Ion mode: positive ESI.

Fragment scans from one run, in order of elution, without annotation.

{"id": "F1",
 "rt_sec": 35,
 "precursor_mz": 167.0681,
 "mzs": [93.0368,93.0496,102.9680,103.0552,112.0294,116.9864,120.0380,120.0804,121.0852,123.0521,131.0444,132.0237,133.0324,149.0642,152.0418,154.9425,162.0098,167.0693],
 "intensities": [5,3,3,8,4,4,3,100,22,4,3,4,3,5,3,4,6,44]}

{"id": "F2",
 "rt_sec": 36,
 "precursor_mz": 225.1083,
 "mzs": [96.0455,98.0460,98.9853,111.0445,116.0698,147.0922,155.0681,159.0467,161.0463,163.0996,164.1222,178.0804,189.0620,191.1444,206.0774,211.0367,215.0410,225.1087],
 "intensities": [5,7,7,5,8,6,6,5,5,6,8,9,6,5,13,6,5,100]}

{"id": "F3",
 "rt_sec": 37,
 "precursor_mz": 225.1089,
 "mzs": [122.0956,126.0512,135.0987,141.0466,163.0985,164.0870,169.0356,179.0170,180.0782,181.0532,183.0881,187.0959,195.0622,197.0431,201.9848,206.0842,209.0706,225.1104],
 "intensities": [9,10,5,7,8,7,7,7,6,10,6,7,7,6,7,9,6,100]}

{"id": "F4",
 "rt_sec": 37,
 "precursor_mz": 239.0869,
 "mzs": [84.9615,133.0895,148.0790,150.0559,152.0721,165.0758,167.1047,178.0472,181.0510,191.0721,191.9435,192.0621,195.0202,197.0777,205.0443,221.0289,237.0363,239.0900],
 "intensities": [8,10,7,9,6,9,9,7,7,12,7,6,7,7,8,7,6,100]}

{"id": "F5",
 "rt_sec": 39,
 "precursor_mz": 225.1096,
 "mzs": [83.0470,110.0671,117.0694,123.0826,132.0058,132.0830,136.9312,141.9656,147.1073,151.0725,154.0658,163.0431,168.0977,178.0999,179.0659,191.0275,203.0629,225.1103],
 "intensities": [8,6,7,10,9,9,6,12,7,7,7,8,12,6,6,14,8,100]}

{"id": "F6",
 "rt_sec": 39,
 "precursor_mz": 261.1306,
 "mzs": [86.0738,95.0492,114.0684,121.0338,123.0838,167.0419,168.1061,179.1088,185.0674,186.9990,193.0489,197.1052,197.1277,220.0557,230.0830,243.1328,245.1019,261.1325],
 "intensities": [9,7,9,7,9,6,6,9,7,7,9,9,14,6,7,6,9,100]}

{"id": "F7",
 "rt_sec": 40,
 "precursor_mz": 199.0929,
 "mzs": [93.0717,97.0607,111.0833,115.0072,123.0408,125.0326,128.0840,139.0746,140.0418,153.0918,154.0923,156.0727,159.0538,164.0589,176.9766,181.0856,183.1004,199.0921],
 "intensities": [7,4,5,5,7,8,6,12,9,8,8,5,8,5,5,21,9,100]}

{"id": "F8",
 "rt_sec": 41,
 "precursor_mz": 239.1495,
 "mzs": [86.0977,89.0586,103.0553,107.0578,107.0802,117.0501,121.0612,125.0979,135.0822,137.0986,139.0180,139.0966,195.1285,215.1178,222.1100,227.0593,228.9859,239.1515],
 "intensities": [25,100,32,22,29,24,23,24,28,38,27,29,22,22,29,24,24,70]}

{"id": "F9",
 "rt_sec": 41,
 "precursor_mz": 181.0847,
 "mzs": [85.0291,107.0819,109.0597,117.0368,120.0801,138.0752,141.0546,141.9500,154.0628,155.0977,163.0863,165.0810,175.0290,181.0841],
 "intensities": [10,7,14,14,8,7,9,9,11,7,7,9,6,100]}

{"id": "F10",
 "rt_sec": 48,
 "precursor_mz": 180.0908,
 "mzs": [107.0513,109.0396,112.0486,118.0462,123.0855,127.0594,132.0429,135.0361,137.0453,137.0619,138.0936,159.0635,163.0698,163.0925,165.0627,166.8464,171.0865,175.0269],
 "intensities": [11,8,8,9,9,12,7,7,7,8,6,9,7,7,7,9,100,6]}

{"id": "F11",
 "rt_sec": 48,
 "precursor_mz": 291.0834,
 "mzs": [97.0671,97.1006,139.0403,141.0898,147.0488,151.0421,157.0838,158.0898,159.0781,165.0507,182.0790,206.0725,207.0670,263.0709,263.1047,273.0661,275.1004,291.0808],
 "intensities": [6,3,12,4,3,5,100,13,5,4,3,3,8,4,4,4,3,3]}

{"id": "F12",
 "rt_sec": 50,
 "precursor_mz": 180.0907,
 "mzs": [100.0331,105.0361,115.0654,118.0435,125.0980,134.0361,137.0394,143.0986,145.0508,149.0904,159.0708,162.0573,162.0804,163.0788,167.0839,168.0751,171.0869,180.0912],
 "intensities": [4,3,4,3,4,4,4,3,3,5,4,3,4,5,4,4,100,63]}

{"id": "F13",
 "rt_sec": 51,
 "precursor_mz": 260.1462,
 "mzs": [97.0612,118.0484,125.0971,144.1377,159.0302,162.0786,171.0858,180.0910,181.0864,183.1000,183.1293,187.8505,199.0625,211.0548,217.0737,218.0736,235.0881,243.0331],
 "intensities": [3,3,9,2,3,3,42,100,3,4,3,3,9,3,19,4,5,3]}

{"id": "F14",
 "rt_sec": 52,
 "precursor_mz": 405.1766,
 "mzs": [167.0682,188.0623,188.0860,190.9512,199.0667,211.0982,212.1034,217.0737,218.1293,235.0881,245.0690,248.0575,252.0942,263.0787,296.1331,303.0850,304.0895,359.1825],
 "intensities": [29,15,10,10,30,10,17,58,10,17,58,9,9,100,11,20,10,20]}

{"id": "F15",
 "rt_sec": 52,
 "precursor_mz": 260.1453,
 "mzs": [86.0964,125.0965,127.0055,143.1056,167.0808,171.0855,179.0783,180.0907,181.0951,203.0654,217.0777,235.0837,243.0963],
 "intensities": [2,5,2,6,3,32,4,100,3,2,5,2,2]}

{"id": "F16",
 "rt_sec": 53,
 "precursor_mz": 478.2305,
 "mzs": [85.0313,120.0624,156.0654,159.0794,160.0753,176.1044,177.1031,178.1007,205.0983,209.0770,217.0759,253.1420,262.0603,267.0830,279.0297,303.0823,343.1461,391.1507],
 "intensities": [11,10,12,54,17,100,35,9,13,10,16,10,16,12,11,27,9,10]}

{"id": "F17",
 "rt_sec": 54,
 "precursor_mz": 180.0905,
 "mzs": [83.0492,91.0542,110.0622,118.0473,127.0555,141.0670,142.0615,143.0961,144.0602,145.0187,152.1400,153.0443,153.0613,162.0780,168.0342,171.0330,171.0838,180.0893],
 "intensities": [5,4,5,17,9,5,4,4,5,4,4,4,4,4,4,3,100,43]}

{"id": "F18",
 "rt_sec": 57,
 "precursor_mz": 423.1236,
 "mzs": [97.0276,123.0439,139.0386,147.0437,161.0579,165.0573,180.0793,181.0852,188.0746,199.0725,205.0999,207.0656,265.1103,267.1201,291.0856,291.1197,292.0862,371.1372],
 "intensities": [8,30,53,10,10,11,7,8,7,8,10,11,7,9,100,8,9,7]}

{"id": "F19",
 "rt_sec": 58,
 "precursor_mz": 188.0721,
 "mzs": [97.0630,111.1255,118.0656,128.0296,128.0529,136.0284,141.0933,144.0872,146.0204,146.0601,146.9602,151.0734,153.0075,169.0845,170.0860,173.0864,176.0479,188.0717],
 "intensities": [8,8,39,8,9,10,6,15,14,53,7,6,5,6,15,9,7,100]}

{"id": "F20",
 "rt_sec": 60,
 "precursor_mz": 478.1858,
 "mzs": [159.0777,175.0377,176.1028,177.0997,181.0165,181.0497,183.0849,205.0896,207.0563,210.0546,212.0797,225.1188,247.0909,265.0364,303.0913,309.1557,361.1817,394.1751],
 "intensities": [27,6,100,10,6,9,6,7,7,6,6,13,9,8,29,6,7,7]}

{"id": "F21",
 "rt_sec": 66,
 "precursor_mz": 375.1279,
 "mzs": [85.0305,113.0954,182.9927,185.1181,191.1038,196.1237,203.0537,210.0924,211.0687,213.0835,217.0364,228.1309,296.1184,313.0772,313.1222,329.1138,373.1709,375.1258],
 "intensities": [15,9,11,9,9,11,13,11,11,10,9,10,9,12,25,16,11,100]}

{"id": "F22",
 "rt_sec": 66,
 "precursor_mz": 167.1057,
 "mzs": [95.0477,95.0877,102.9686,105.0721,109.0640,121.0640,121.1028,123.0789,124.0866,131.0849,131.9762,139.1188,143.0077,149.0697,151.0778,153.0687,155.0432,167.1061],
 "intensities": [7,6,5,8,12,7,6,13,5,6,6,8,6,7,13,10,10,100]}

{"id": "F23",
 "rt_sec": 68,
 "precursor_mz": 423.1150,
 "mzs": [123.0429,128.0629,135.1066,139.0384,147.0435,165.0526,181.0834,185.0553,187.1039,207.0695,223.0926,225.1096,226.0525,226.1107,239.0728,255.0638,265.1386,291.0845],
 "intensities": [41,4,3,73,6,9,4,4,4,6,18,38,4,5,5,4,11,100]}

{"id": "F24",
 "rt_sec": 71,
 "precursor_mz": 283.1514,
 "mzs": [95.0477,103.0405,120.0419,142.0794,155.1154,174.0284,175.0599,182.0602,225.1099,225.1266,229.0851,238.0737,246.1109,265.1042,265.1506,266.2171,281.1322,283.1507],
 "intensities": [6,10,8,11,9,9,10,7,8,7,8,6,8,11,8,7,7,100]}

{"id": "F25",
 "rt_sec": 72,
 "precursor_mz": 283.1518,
 "mzs": [95.0491,112.0894,121.0242,123.1173,137.0935,176.1181,183.1096,187.0939,203.1082,220.0753,223.0949,229.1113,247.1147,258.9862,261.0768,265.0701,275.0540,283.1511],
 "intensities": [6,5,5,10,6,5,6,7,5,9,6,5,7,6,6,7,5,100]}

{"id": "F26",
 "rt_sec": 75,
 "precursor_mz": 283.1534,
 "mzs": [123.0469,127.0342,129.0307,139.0402,180.1120,182.0890,185.0845,189.0911,197.0945,198.0509,199.0776,213.0097,215.0196,217.0803,232.0401,264.1032,265.2509,283.1520],
 "intensities": [8,8,7,6,7,7,8,7,6,7,7,11,7,7,6,7,6,100]}

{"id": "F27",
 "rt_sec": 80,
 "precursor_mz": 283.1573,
 "mzs": [89.0597,90.0603,128.9827,133.0851,142.0278,143.0309,156.0736,164.1095,167.0705,171.0327,177.0330,185.0796,195.1316,216.1152,219.0236,219.1188,222.0895,278.0691],
 "intensities": [88,67,93,100,58,53,95,74,60,65,60,63,58,74,65,67,81,56]}

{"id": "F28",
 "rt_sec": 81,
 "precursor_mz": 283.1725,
 "mzs": [86.0973,89.0605,107.0834,114.0602,130.0465,133.0842,149.0475,155.0633,165.0819,173.9960,190.0721,203.0600,223.0938,238.1167,240.0953,249.1146,265.1425,281.0382],
 "intensities": [38,97,36,57,51,48,39,32,52,38,51,64,100,35,52,32,61,42]}

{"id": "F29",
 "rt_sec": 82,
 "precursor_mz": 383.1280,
 "mzs": [117.0926,125.1157,154.9343,164.0367,166.0802,168.0694,183.0989,195.0696,213.1098,220.0770,223.0934,225.1078,239.0933,245.0599,263.0859,264.1161,318.0574,383.1333],
 "intensities": [7,9,10,8,7,10,72,14,10,11,100,15,8,11,8,9,10,69]}

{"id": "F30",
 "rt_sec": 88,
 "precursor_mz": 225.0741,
 "mzs": [94.0274,95.8836,119.0871,121.1050,127.0764,133.0249,139.0755,149.0953,151.0834,165.0204,165.0872,183.1375,189.1509,207.1345,209.0932,215.0238,223.0950,225.0763],
 "intensities": [33,36,33,41,32,38,38,32,36,39,76,45,44,50,88,55,62,100]}

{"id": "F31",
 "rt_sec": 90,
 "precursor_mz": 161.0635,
 "mzs": [95.0861,113.0349,120.0396,125.0560,126.0488,129.0384,130.0398,138.0273,138.0463,139.0510,141.0245,141.9536,144.0807,147.0487,148.0586,150.0314,158.0373,161.0653],
 "intensities": [6,5,8,8,8,7,9,7,13,17,5,6,7,17,5,8,5,100]}

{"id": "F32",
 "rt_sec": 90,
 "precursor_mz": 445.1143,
 "mzs": [139.1257,183.1071,184.0755,208.0686,215.1041,217.0988,219.1084,223.0894,225.1114,226.1126,235.0504,241.1196,265.1451,282.1405,321.2073,443.1113,443.1613,445.1108],
 "intensities": [8,16,7,14,7,7,8,13,10,8,8,10,9,7,7,8,8,100]}

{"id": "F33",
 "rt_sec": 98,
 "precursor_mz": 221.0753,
 "mzs": [93.0619,98.9767,108.0771,123.0871,133.0396,139.0750,143.0501,167.0681,174.0563,175.0384,177.0892,180.0421,185.0892,193.0172,193.0855,211.0676,213.0293,221.0771],
 "intensities": [22,19,19,24,26,16,15,31,26,16,19,19,23,34,14,16,15,100]}

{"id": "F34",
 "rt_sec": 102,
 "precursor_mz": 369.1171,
 "mzs": [167.0710,188.0731,196.0709,209.0782,215.0617,229.0304,229.1551,243.0563,294.1454,295.1209,298.0353,321.1211,322.3391,351.1211,352.1630,367.1044,367.2133,369.1165],
 "intensities": [14,13,9,30,10,10,11,12,10,10,10,62,9,9,13,9,10,100]}

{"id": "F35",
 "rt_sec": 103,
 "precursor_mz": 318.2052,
 "mzs": [85.0377,123.0802,155.0795,175.1177,185.0833,198.0781,200.1015,201.1209,204.0781,205.0445,246.9961,249.1060,261.1401,271.1684,285.1635,299.1394,300.1985,318.2017],
 "intensities": [17,20,18,21,19,20,34,18,21,25,18,30,18,19,18,17,18,100]}

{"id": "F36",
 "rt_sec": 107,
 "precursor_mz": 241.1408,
 "mzs": [84.0444,109.0635,110.0618,137.0598,167.0904,168.0569,179.0747,182.0820,196.0582,197.0722,201.0298,205.0846,219.0244,223.1313,223.1552,224.1213,231.0834,241.1434],
 "intensities": [8,21,9,10,12,21,12,13,11,12,11,12,11,12,15,9,10,100]}

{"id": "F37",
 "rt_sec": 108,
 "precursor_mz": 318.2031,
 "mzs": [83.0906,85.0386,88.0587,116.0688,123.0470,137.0683,159.0748,173.0928,185.0807,200.1039,203.1318,210.0833,226.0658,227.0669,263.0923,287.9935,300.1935,318.2039],
 "intensities": [12,25,10,41,12,28,62,15,20,86,13,13,14,10,21,11,51,100]}

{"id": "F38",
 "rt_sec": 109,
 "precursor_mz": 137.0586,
 "mzs": [83.0856,91.0553,122.0400,137.0597],
 "intensities": [4,4,12,100]}

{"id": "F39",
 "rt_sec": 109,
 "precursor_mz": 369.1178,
 "mzs": [100.0830,137.0605,151.1004,153.1276,164.0751,185.1158,189.0094,194.0502,201.0856,209.0850,210.0736,247.0613,267.2178,294.7904,324.1866,349.1233,367.2043,369.1146],
 "intensities": [5,7,5,5,6,5,7,6,6,6,8,5,5,6,6,6,7,100]}

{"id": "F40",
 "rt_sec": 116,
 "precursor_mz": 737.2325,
 "mzs": [125.0574,133.0484,143.1088,153.0713,167.0716,185.0802,259.0685,259.1573,283.0974,287.0508,295.0714,305.0545,343.0659,432.1795,498.1501,498.6525,499.1501,501.1500],
 "intensities": [6,5,4,4,6,21,6,11,4,4,4,6,6,5,100,42,27,7]}

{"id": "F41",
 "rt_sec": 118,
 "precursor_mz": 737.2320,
 "mzs": [116.0519,170.0577,183.0634,185.0822,186.0810,243.1606,259.0695,268.0701,317.1268,357.1473,498.1490,498.6537,499.1518,499.1909,500.1513,501.1557,517.1198,535.1364],
 "intensities": [5,9,5,30,11,8,14,5,5,6,100,63,19,5,9,10,14,12]}

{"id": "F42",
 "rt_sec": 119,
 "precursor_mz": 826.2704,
 "mzs": [106.0645,118.0622,158.0264,159.0294,160.0177,160.0395,174.0545,175.0570,185.0835,191.0852,192.0459,227.0933,268.0718,348.1011,349.1006,350.1043,501.1527,826.2723],
 "intensities": [7,9,98,7,7,6,58,13,16,10,26,6,7,100,25,15,7,21]}

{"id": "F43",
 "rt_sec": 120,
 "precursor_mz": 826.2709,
 "mzs": [106.0636,140.0165,158.0271,159.0266,174.0565,175.0579,185.0818,191.0806,192.0480,192.0816,317.1227,348.0583,348.1013,349.1035,350.0992,480.1425,501.1577,826.2692],
 "intensities": [13,6,74,5,47,9,16,9,15,4,6,4,100,26,10,6,7,13]}

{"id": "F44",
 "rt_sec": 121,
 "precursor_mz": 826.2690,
 "mzs": [106.0656,147.0255,158.0272,159.0293,160.0221,164.0484,174.0530,185.0814,191.0376,191.0834,192.0467,227.0975,346.1981,348.1016,349.1059,350.1024,501.1575,826.2702],
 "intensities": [17,4,77,6,8,3,55,11,5,12,15,4,4,100,38,5,3,6]}

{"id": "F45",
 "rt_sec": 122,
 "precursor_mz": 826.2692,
 "mzs": [106.0645,140.0157,158.0262,160.0191,174.0546,175.0581,185.0809,191.0807,192.0473,227.0952,317.1237,348.1016,349.1026,350.1031,351.1026,480.1445,498.1544,826.2720],
 "intensities": [6,3,39,3,20,4,5,11,5,3,5,100,22,8,3,3,3,8]}

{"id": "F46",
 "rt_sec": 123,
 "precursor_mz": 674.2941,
 "mzs": [106.0618,118.0644,158.0267,174.0590,177.1135,185.0816,191.0816,225.1049,285.0903,289.0472,327.2025,328.2014,348.0996,349.1105,357.1703,441.1663,672.4200,674.3037],
 "intensities": [12,9,64,29,12,11,12,9,9,7,100,9,61,14,9,7,7,15]}

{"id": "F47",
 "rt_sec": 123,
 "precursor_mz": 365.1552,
 "mzs": [106.0637,107.0828,122.0259,165.0556,167.0735,172.1024,209.0782,213.0710,225.0894,261.1086,278.1747,282.0901,305.1042,305.1577,306.1631,334.1463,363.1624,365.1570],
 "intensities": [7,7,5,6,6,7,17,6,5,6,5,6,8,31,7,7,85,100]}

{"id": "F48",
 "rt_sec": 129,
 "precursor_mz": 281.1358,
 "mzs": [114.1016,137.1038,146.0637,177.0511,177.0874,181.1266,186.0991,187.1071,193.0543,211.0722,219.1480,225.1184,227.1624,236.1310,247.1627,263.0911,265.1429,281.1365],
 "intensities": [3,5,3,3,3,4,4,4,5,4,3,6,3,3,4,9,20,100]}

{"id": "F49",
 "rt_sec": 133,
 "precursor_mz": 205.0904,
 "mzs": [85.0614,107.0852,119.0864,123.0796,140.0677,144.0695,144.9640,147.0251,148.0554,149.0938,159.0996,160.0499,161.0612,183.0785,189.1215,190.0796,193.0981,205.0897],
 "intensities": [3,3,5,15,4,3,4,4,6,4,4,3,8,5,4,3,6,100]}

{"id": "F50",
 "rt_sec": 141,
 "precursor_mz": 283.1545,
 "mzs": [83.0444,143.0892,149.0910,161.0888,161.1085,163.1159,169.0930,201.0912,201.1275,221.1480,229.1194,247.1348,247.1544,251.0849,265.1423,266.1473,281.1353,283.1505],
 "intensities": [2,4,4,4,3,3,3,3,3,3,3,4,3,10,21,4,6,100]}

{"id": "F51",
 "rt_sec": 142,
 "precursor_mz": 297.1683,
 "mzs": [97.0295,149.0597,173.0570,173.0934,177.0665,191.1082,193.0790,200.1246,203.0692,217.1219,233.0803,245.1211,250.0778,278.1158,279.1201,281.1746,295.1480,297.1678],
 "intensities": [5,8,4,6,4,5,4,4,7,5,5,13,5,5,5,4,8,100]}

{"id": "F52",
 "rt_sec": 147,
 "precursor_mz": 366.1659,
 "mzs": [93.0725,149.0588,150.0640,205.0933,234.1237,235.1289,239.1202,364.1654,366.1657],
 "intensities": [2,4,4,3,100,13,5,3,4]}

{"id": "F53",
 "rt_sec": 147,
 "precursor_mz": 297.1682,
 "mzs": [81.0317,109.0677,123.0812,133.0633,139.0523,151.0744,158.0945,184.0056,199.0637,201.1315,209.1193,237.1251,277.1431,279.1292,279.1584,282.1794,295.1541,297.1670],
 "intensities": [3,3,3,4,3,3,4,4,3,4,4,4,3,9,3,3,15,100]}

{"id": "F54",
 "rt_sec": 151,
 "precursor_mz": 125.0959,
 "mzs": [79.0552,81.0681,84.9652,97.0986,107.0686,107.0832,125.0943],
 "intensities": [11,17,8,36,5,6,100]}

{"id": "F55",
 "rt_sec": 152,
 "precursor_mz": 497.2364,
 "mzs": [85.0263,145.0467,145.0857,181.0504,204.0782,237.1486,249.1152,263.1104,265.1055,266.1545,267.1613,268.1588,303.1193,325.0908,428.1287,437.2379,495.2397,497.2354],
 "intensities": [3,3,2,4,3,3,3,3,4,3,3,4,7,4,2,4,84,100]}

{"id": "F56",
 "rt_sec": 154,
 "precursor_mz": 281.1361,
 "mzs": [110.0720,123.0163,123.0363,139.0411,159.0764,183.0934,193.1197,211.0717,218.0733,225.0906,238.0943,251.1287,263.1292,265.1405,271.1494,279.1371,279.1669,281.1357],
 "intensities": [5,5,6,7,5,6,6,8,7,11,6,6,5,9,6,12,5,100]}

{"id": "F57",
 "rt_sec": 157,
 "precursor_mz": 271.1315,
 "mzs": [113.0966,129.0630,145.0162,163.0267,181.0369,183.0762,184.0745,205.0938,207.0547,217.1212,225.0647,225.0982,227.1057,249.1196,251.0727,252.1624,253.1295,271.1308],
 "intensities": [3,2,3,5,2,5,3,3,11,2,2,3,5,10,3,3,2,100]}

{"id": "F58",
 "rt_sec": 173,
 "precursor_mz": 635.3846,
 "mzs": [89.0589,133.0672,133.0849,134.0874,151.0416,177.1130,265.1396,265.1663,267.1657,305.1336,307.1280,307.1525,309.1671,339.1820,351.1747,353.1993,354.1997,393.1848],
 "intensities": [73,22,100,25,21,70,24,28,29,19,24,40,39,19,49,23,21,39]}

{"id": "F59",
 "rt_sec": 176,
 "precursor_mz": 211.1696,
 "mzs": [83.0498,95.0857,109.0653,109.1010,119.0836,121.1009,133.1013,134.1045,135.1173,137.0932,149.1327,151.1143,151.1497,167.0695,175.1474,193.1583,194.1582,211.1711],
 "intensities": [10,26,17,63,19,13,30,14,100,22,15,13,20,22,65,68,11,63]}

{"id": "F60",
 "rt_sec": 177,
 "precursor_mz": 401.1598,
 "mzs": [167.0700,173.0655,205.0856,211.0934,212.0923,217.0871,219.1020,247.0961,272.1512,273.1516,315.0874,323.1276,331.1153,339.1208,351.1247,383.1519,399.1973,401.1555],
 "intensities": [26,12,10,20,12,37,22,17,100,20,16,15,19,12,13,41,15,50]}

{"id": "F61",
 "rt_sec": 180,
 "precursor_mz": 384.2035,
 "mzs": [89.0575,153.0911,161.0625,165.0967,166.0871,177.1132,188.1043,199.0989,207.0655,210.1175,247.1371,267.1209,365.1955,366.1852,381.2243,381.7031,382.1955,384.2063],
 "intensities": [5,6,3,4,3,5,7,6,3,6,7,3,3,3,4,8,8,100]}

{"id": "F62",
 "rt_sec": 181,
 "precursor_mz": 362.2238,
 "mzs": [80.0547,89.0587,102.0674,113.0587,124.0812,133.0868,134.0878,151.1134,155.0984,163.1089,164.1049,167.0675,177.1107,193.1214,199.1241,277.0969,309.2027,362.2216],
 "intensities": [25,100,39,10,39,93,14,11,36,10,12,15,46,12,10,12,11,24]}

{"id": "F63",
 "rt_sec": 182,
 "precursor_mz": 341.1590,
 "mzs": [127.0398,139.0737,141.0535,149.0972,155.0301,169.0492,170.0570,171.0626,181.0488,211.1344,263.1260,267.1573,291.1268,305.1417,323.1813,339.1772,339.2141,341.1638],
 "intensities": [7,5,6,5,7,100,78,9,19,6,8,5,12,7,6,47,15,40]}

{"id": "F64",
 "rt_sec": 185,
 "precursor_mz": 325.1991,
 "mzs": [99.0461,135.0888,137.0579,151.1108,163.0751,165.1267,179.0701,181.0479,207.1369,287.1671,291.1926,295.1371,307.1903,309.1848,323.1122,323.1491,323.1803,325.1986],
 "intensities": [2,1,3,2,6,2,2,3,2,2,2,2,2,2,2,8,15,100]}

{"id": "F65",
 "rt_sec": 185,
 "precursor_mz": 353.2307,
 "mzs": [121.0685,123.0821,127.0727,143.0791,164.1030,191.0755,211.0939,237.1118,267.0854,275.1729,333.2071,334.1660,335.1877,335.2220,351.1270,351.1764,351.2128,353.2295],
 "intensities": [3,4,3,3,2,2,3,6,3,3,5,2,4,9,2,43,36,100]}

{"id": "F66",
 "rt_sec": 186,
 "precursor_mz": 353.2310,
 "mzs": [85.0318,85.0660,133.1012,151.0786,207.1033,209.1273,237.1093,251.1232,295.1475,315.1964,319.1988,333.1721,333.2100,335.1839,335.2187,351.1763,351.2120,353.2298],
 "intensities": [2,2,2,3,2,2,6,2,3,3,3,2,2,4,10,37,21,100]}

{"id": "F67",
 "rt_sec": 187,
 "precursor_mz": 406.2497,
 "mzs": [80.0554,87.0407,89.0586,102.0678,124.0804,133.0856,146.0935,155.1003,159.0972,164.1009,175.0950,177.1121,181.0495,190.1181,199.1252,211.1346,221.1417,292.1289],
 "intensities": [20,10,100,48,21,77,10,22,9,7,9,60,16,10,28,7,14,9]}

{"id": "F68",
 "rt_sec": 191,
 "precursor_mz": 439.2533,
 "mzs": [89.0585,102.0675,119.0833,123.0802,133.0851,144.0785,155.1002,166.0915,175.0979,177.1178,188.1058,247.1044,249.1164,298.1543,305.1622,403.2040,423.1987,437.2550],
 "intensities": [81,14,14,14,79,28,20,59,12,32,50,13,13,15,16,15,15,100]}

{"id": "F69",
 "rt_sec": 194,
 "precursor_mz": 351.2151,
 "mzs": [95.0840,143.1059,159.1156,163.1119,167.0728,235.0926,236.0957,251.1292,275.1268,277.0997,293.1339,293.1702,331.1883,333.1998,334.2098,349.1581,349.1974,351.2136],
 "intensities": [2,1,1,1,1,11,1,1,1,2,5,2,1,4,1,6,12,100]}

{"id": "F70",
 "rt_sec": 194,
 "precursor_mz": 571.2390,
 "mzs": [99.0435,137.0945,148.0849,161.0964,165.0914,181.0459,185.0801,189.0899,207.1022,208.1041,225.1117,227.0926,275.0889,335.1752,369.1609,387.1594,569.2125,569.3150],
 "intensities": [9,11,7,33,88,14,43,24,100,18,36,7,11,7,9,27,16,21]}

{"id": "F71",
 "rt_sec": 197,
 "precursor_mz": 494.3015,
 "mzs": [80.0546,87.0453,89.0587,99.0462,107.0772,124.0828,133.0858,155.0991,165.0892,167.0752,177.1119,190.1246,199.1274,267.1535,379.2177,491.2634,492.2266,492.2683],
 "intensities": [20,13,100,14,12,19,81,41,11,12,66,13,39,24,13,33,11,12]}

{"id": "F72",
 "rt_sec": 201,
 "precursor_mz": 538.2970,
 "mzs": [133.0898,177.1140,188.1108,199.1199,231.1039,279.1535,289.1515,295.1514,309.1725,339.1826,361.2484,527.3071,535.2836,535.3267,535.8115,536.2828,536.3232,538.2948],
 "intensities": [5,5,4,4,4,4,4,3,5,4,5,4,17,9,9,5,7,100]}

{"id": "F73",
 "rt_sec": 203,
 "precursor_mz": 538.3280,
 "mzs": [87.0431,89.0580,102.0685,124.0807,131.0695,133.0857,137.0971,155.1029,177.1129,199.1234,209.1497,210.1008,247.0877,305.1648,419.1985,535.2826,535.3245,536.2891],
 "intensities": [25,51,37,37,25,92,22,67,100,57,20,36,55,21,27,40,21,33]}

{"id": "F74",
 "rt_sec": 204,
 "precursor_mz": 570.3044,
 "mzs": [89.0593,124.9991,133.0835,177.1098,184.0722,185.0738,188.1038,199.1244,210.1162,221.1349,291.1135,295.6898,307.1512,567.2582,567.3126,567.8091,568.3079,570.3038],
 "intensities": [16,8,9,9,100,6,7,4,8,9,4,4,4,8,38,9,8,59]}
